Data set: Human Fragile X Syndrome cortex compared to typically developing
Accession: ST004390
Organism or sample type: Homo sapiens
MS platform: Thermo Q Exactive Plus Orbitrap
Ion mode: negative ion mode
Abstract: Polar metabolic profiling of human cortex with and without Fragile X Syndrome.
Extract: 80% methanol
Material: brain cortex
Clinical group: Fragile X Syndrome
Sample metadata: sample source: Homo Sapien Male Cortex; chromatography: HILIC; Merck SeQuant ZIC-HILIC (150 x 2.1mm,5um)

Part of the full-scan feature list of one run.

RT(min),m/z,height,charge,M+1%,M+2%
6.32,124.990,1.7e7,1,2,5
6.32,94.979,3.0e6,-,-,-
6.35,166.053,7.4e5,-,-,-
6.40,163.060,1.5e6,1,6,-
6.42,243.062,2.2e6,-,-,-
6.44,76.969,9.4e5,-,-,-
6.45,277.025,3.7e5,1,7,6
6.47,89.023,1.6e7,1,3,-
6.47,165.076,3.9e5,-,-,-
6.49,102.055,4.1e5,-,-,-
6.59,114.055,3.8e5,-,-,-
6.59,102.055,3.6e5,-,-,-
6.61,116.070,4.0e6,1,6,-
6.61,152.022,4.1e5,1,8,-
6.62,325.042,5.1e5,1,10,1
6.64,151.025,3.0e7,1,5,-
6.64,108.019,5.9e5,1,5,5
6.69,89.023,1.3e7,-,-,-
6.73,152.995,2.8e6,-,-,-
6.73,191.019,7.4e5,1,8,-
6.78,102.055,4.5e5,-,-,-
6.81,151.029,3.8e5,-,-,-
6.83,282.085,3.8e6,1,11,-
6.88,114.055,1.8e6,1,7,-
6.88,106.040,6.6e5,-,-,-
6.93,89.023,1.2e7,-,-,-
6.93,204.087,5.5e5,1,9,-
6.93,259.130,4.3e5,-,-,-
6.93,128.034,4.1e5,-,-,-
6.95,179.055,2.2e6,1,10,-
6.95,172.957,6.0e5,-,-,-
6.97,383.123,6.1e5,1,20,4
7.00,180.066,9.1e6,1,10,-
7.00,149.045,6.6e5,-,-,-
7.00,354.032,5.4e5,1,13,6
7.00,216.099,4.8e5,-,-,-
7.02,105.018,1.0e6,1,4,-
7.02,175.072,8.1e5,-,-,-
7.05,89.023,1.1e7,-,-,-
7.05,265.074,7.4e5,1,10,-
7.05,202.048,5.0e5,1,10,-
7.05,333.012,4.1e5,1,10,2
7.05,311.116,9.3e5,1,11,-
7.07,151.060,3.3e6,1,5,1
7.10,283.069,5.5e5,1,10,-
7.12,76.969,9.6e5,-,-,-
7.12,166.053,5.6e5,-,-,-
7.12,205.082,5.0e5,1,8,-
7.17,89.023,1.0e7,-,-,-
7.17,383.114,1.6e6,1,15,4
7.19,295.084,9.6e5,-,-,-
7.31,89.023,1.1e7,-,-,-
7.38,135.029,2.1e7,1,4,1
7.38,664.118,9.1e5,-,-,-
7.38,75.007,5.0e5,-,-,-
7.39,279.053,3.6e5,1,9,1
7.41,89.023,9.0e6,-,-,-
7.41,323.079,2.9e6,1,11,3
7.41,322.083,7.8e5,-,-,-
7.41,239.003,4.0e5,-,-,-
7.43,129.018,4.0e5,-,-,-
7.46,106.040,6.9e5,-,-,-
7.48,367.105,7.7e5,1,13,-
7.50,245.043,9.4e6,1,7,2
7.50,94.979,2.5e6,-,-,-
7.50,116.070,5.2e5,-,-,-
7.50,413.072,3.8e5,1,12,-
7.51,335.050,1.2e6,1,11,-
7.53,167.020,9.2e6,1,6,1
7.53,102.055,7.5e5,1,5,-
7.55,89.023,1.1e7,-,-,-
7.60,173.008,3.6e6,1,6,1
7.60,369.121,1.3e6,1,13,-
7.60,129.018,5.4e5,-,-,-
7.60,179.055,4.1e5,-,-,-
7.60,368.125,3.7e5,-,-,-
7.62,325.095,1.4e6,1,12,2
7.62,142.998,5.3e5,-,-,-
7.62,324.098,3.9e5,-,-,-
7.65,116.070,4.9e5,-,-,-
7.65,203.053,4.2e5,-,-,-
7.67,89.023,1.0e7,-,-,-
7.67,215.032,4.7e5,1,7,37
7.70,181.071,1.2e7,1,7,1
7.72,230.067,6.7e5,1,11,-
7.74,112.050,1.5e6,-,-,-
7.77,371.137,6.0e6,1,14,3
7.77,142.998,7.9e5,-,-,-
7.77,129.018,4.0e5,-,-,-
7.77,354.109,4.0e5,-,-,-
7.77,370.140,1.6e6,-,-,-
7.77,355.105,1.5e6,1,12,3
7.79,145.013,7.2e5,-,-,-
7.79,189.087,5.8e5,1,7,-
7.82,217.048,8.2e6,1,6,35
7.82,290.088,1.2e6,1,12,-
7.82,197.807,1.1e6,-,-,-
7.82,199.804,5.5e5,-,-,-
7.82,360.087,3.9e5,1,17,-
7.82,285.046,4.7e5,1,8,-
